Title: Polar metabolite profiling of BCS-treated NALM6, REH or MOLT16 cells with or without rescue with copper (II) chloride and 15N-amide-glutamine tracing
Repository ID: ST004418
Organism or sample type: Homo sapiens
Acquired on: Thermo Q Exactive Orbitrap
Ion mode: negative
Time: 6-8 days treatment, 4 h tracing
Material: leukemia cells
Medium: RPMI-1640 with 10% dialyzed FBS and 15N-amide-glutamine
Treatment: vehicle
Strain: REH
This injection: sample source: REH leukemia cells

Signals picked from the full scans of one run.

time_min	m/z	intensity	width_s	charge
10.48	146.985	1.7e5	6	-
10.48	128.983	1.6e5	6	-
10.50	418.057	3.7e5	9	-
10.50	503.017	1.7e5	8	-
10.51	184.026	1.2e6	13	-
10.51	421.025	6.6e5	18	-
10.51	72.993	5.9e5	9	-
10.51	166.016	4.7e5	15	-
10.51	170.047	4.1e5	19	-
10.51	520.005	4.1e5	10	-
10.51	574.091	3.4e5	16	-
10.51	536.987	2.0e5	8	-
10.53	127.005	1.1e6	19	-
10.53	456.994	2.7e5	12	-
10.53	260.042	1.8e5	19	-
10.55	437.020	1.9e6	13	1
10.55	602.989	2.3e5	19	-
10.56	228.997	1.4e6	16	-
10.56	459.001	5.0e5	13	1
10.56	438.983	4.6e5	10	1
10.56	310.989	2.9e5	16	-
10.58	201.005	1.1e6	19	-
10.58	154.982	3.9e5	16	-
10.58	351.094	3.0e5	27	-
10.58	229.013	2.2e5	16	-
10.58	452.994	2.2e5	13	-
10.58	409.034	2.2e5	6	-
10.58	290.991	2.1e5	38	-
10.58	122.026	2.1e5	41	-
10.60	453.994	5.8e5	12	-
10.60	232.047	2.2e5	13	-
10.60	118.053	1.9e5	19	-
10.60	378.037	1.9e5	12	-
10.63	172.027	3.5e5	37	-
10.63	266.999	2.1e5	12	-
10.63	247.047	1.7e5	16	-
10.63	467.046	1.7e5	13	-
10.65	302.052	2.3e6	25	-
10.65	333.060	6.6e5	12	-
10.65	103.004	5.3e5	37	-
10.65	396.971	2.4e5	6	-
10.65	190.073	2.0e5	41	-
10.65	156.014	1.7e5	33	-
10.65	200.975	1.7e5	13	-
10.68	259.023	7.8e5	13	1
10.68	323.063	7.2e5	17	1
10.68	71.014	4.9e5	4	-
10.68	217.036	3.4e5	57	-
10.68	116.037	2.0e5	35	-
10.68	320.080	1.7e5	38	-
10.68	295.087	1.7e5	24	-
10.70	221.061	6.1e5	13	-
10.70	303.056	3.1e5	19	-
10.70	219.176	2.3e5	37	-
10.70	98.967	2.0e5	37	-
10.70	114.021	1.9e5	43	-
10.73	88.988	8.6e5	34	-
10.73	385.027	2.3e5	14	-
10.75	578.961	1.9e6	25	-
10.75	185.988	2.5e5	41	-
10.75	387.043	2.2e5	12	-
10.75	321.028	2.1e5	21	-
10.78	394.032	8.1e5	13	-
10.78	369.032	4.8e5	13	-
10.78	350.042	3.4e5	10	-
10.78	247.027	2.3e5	11	-
10.78	133.010	2.0e5	6	-
10.78	166.056	2.0e5	33	-
10.78	266.982	1.9e5	17	-
10.80	351.038	1.4e6	11	1
10.80	333.028	1.1e6	11	1
10.80	317.033	3.0e5	12	1
10.80	349.023	2.6e6	16	1
10.80	361.023	1.0e6	13	1
10.80	376.022	8.9e5	12	-
10.80	348.027	6.5e5	15	-
10.80	71.014	6.3e5	7	-
10.80	106.024	4.7e5	21	-
10.80	161.047	3.8e5	15	-
10.80	198.987	3.6e5	18	-
10.80	335.976	3.4e5	22	-
10.80	332.032	3.1e5	10	-
10.80	360.027	2.6e5	12	-
10.80	453.090	2.6e5	27	-
10.80	407.009	2.4e5	15	-
10.80	121.042	1.8e5	24	-
10.80	355.016	1.8e5	9	-
10.80	203.002	1.7e5	13	-
10.82	319.012	2.7e6	9	1
10.82	362.006	7.0e5	10	-
10.82	275.022	6.2e5	9	1
10.82	379.966	3.7e5	23	1
10.82	309.047	2.2e5	12	-
10.83	243.063	9.2e5	13	-
10.83	318.016	6.7e5	9	-
10.83	155.002	3.8e5	33	-
10.83	242.055	2.8e5	13	-
10.83	274.026	1.9e5	8	-
10.83	305.033	1.7e5	15	-
10.85	145.016	2.4e6	7	-
10.85	273.074	2.2e6	13	1
10.85	579.964	5.2e5	26	-
10.85	350.074	3.2e5	17	-
10.85	396.971	2.9e5	7	-
10.85	580.956	2.4e5	24	-
10.85	307.032	2.4e5	9	-
10.85	193.036	1.7e5	18	-
10.88	345.058	1.9e6	14	1
10.88	96.970	1.6e6	22	-
10.88	192.053	1.0e6	12	-
10.88	359.007	3.3e5	12	1
10.88	236.042	2.8e5	10	-
10.88	213.053	2.1e5	15	-
10.88	322.079	1.9e5	18	-
10.88	168.992	1.8e5	12	-
10.90	283.058	1.7e5	12	-
10.90	365.037	1.3e6	12	1
10.90	465.090	1.2e6	12	1
10.90	174.014	3.3e5	22	-
10.90	356.063	2.0e5	10	-
10.90	172.959	2.0e5	30	-
10.90	381.032	1.9e5	15	-
10.90	336.058	1.8e5	23	-
10.90	198.006	1.7e5	22	-
10.90	351.021	1.6e5	10	-
10.92	266.089	6.3e5	12	-
10.93	88.988	1.1e6	9	-
10.93	289.034	9.6e5	13	1
10.93	78.959	2.1e5	21	-
10.93	109.042	2.1e5	43	-
10.93	134.047	1.9e5	10	-
10.95	338.074	8.3e5	14	1
10.95	170.995	9.4e5	13	-
10.95	118.016	3.3e5	16	-
10.95	146.011	2.4e5	13	-
10.95	257.042	2.2e5	13	-
10.95	388.022	2.0e5	7	-
10.95	237.026	2.0e5	19	-
10.97	389.018	6.7e5	9	1
10.97	452.051	1.7e5	9	-
10.97	392.017	1.7e6	9	-
10.97	149.011	2.0e5	10	-
10.97	201.053	2.0e5	16	-
10.97	553.082	1.8e5	22	-
10.97	306.084	1.7e5	14	-
10.99	497.057	1.7e5	13	-
11.02	365.085	2.2e6	15	-
11.02	87.009	1.6e6	6	-
11.02	117.021	1.5e6	10	-
11.02	96.970	1.2e6	44	-
11.02	72.993	8.0e5	6	-
11.02	427.055	5.6e5	4	-
11.02	100.041	5.2e5	84	-
11.02	161.028	1.9e5	9	-
11.02	153.032	1.8e5	30	-
11.05	379.033	1.4e6	31	1
11.05	157.013	7.7e5	46	-
11.05	208.047	5.9e5	13	-
11.05	200.999	5.1e5	179	-
11.05	278.057	3.4e5	16	-
11.05	273.026	2.5e5	16	-
11.05	744.085	2.5e5	12	-
11.05	535.039	1.9e5	13	1
11.07	307.048	1.3e6	20	-
11.07	78.959	7.6e5	15	-
11.07	366.087	3.9e5	13	-
11.07	306.052	3.3e5	16	-
11.07	568.051	3.0e5	13	-
11.07	424.056	3.0e5	6	-
11.07	135.046	2.9e5	7	-
11.07	290.008	2.5e5	8	-
11.07	423.070	2.5e5	16	-
11.07	244.962	2.4e5	6	-
11.09	517.971	3.1e5	10	2
11.09	587.980	1.7e5	18	-
11.10	117.021	2.0e6	25	-
11.10	279.053	1.3e6	28	-
11.10	72.993	1.1e6	10	-
11.10	282.519	7.4e5	13	-
11.10	265.471	6.7e5	10	-
11.10	417.042	2.5e5	8	-
11.10	429.020	2.2e5	13	-
11.12	565.049	2.2e6	12	-
11.12	647.006	6.1e5	10	1
11.12	452.994	2.4e5	37	-
11.12	421.999	1.7e5	12	-
11.12	735.981	2.6e6	13	1
11.12	392.904	1.1e6	15	1
11.12	136.042	8.0e5	15	-
11.12	368.484	5.6e5	11	2
11.12	121.031	4.4e5	522	-
11.12	71.014	4.1e5	22	-
11.12	282.021	3.3e5	6	-
11.12	380.065	3.2e5	32	1
11.12	574.091	2.9e5	8	-
11.12	352.042	2.4e5	41	-
11.12	573.107	2.4e5	13	-
11.12	228.985	2.0e5	13	-
11.12	281.464	1.7e5	4	-
11.12	101.005	1.7e5	12	-
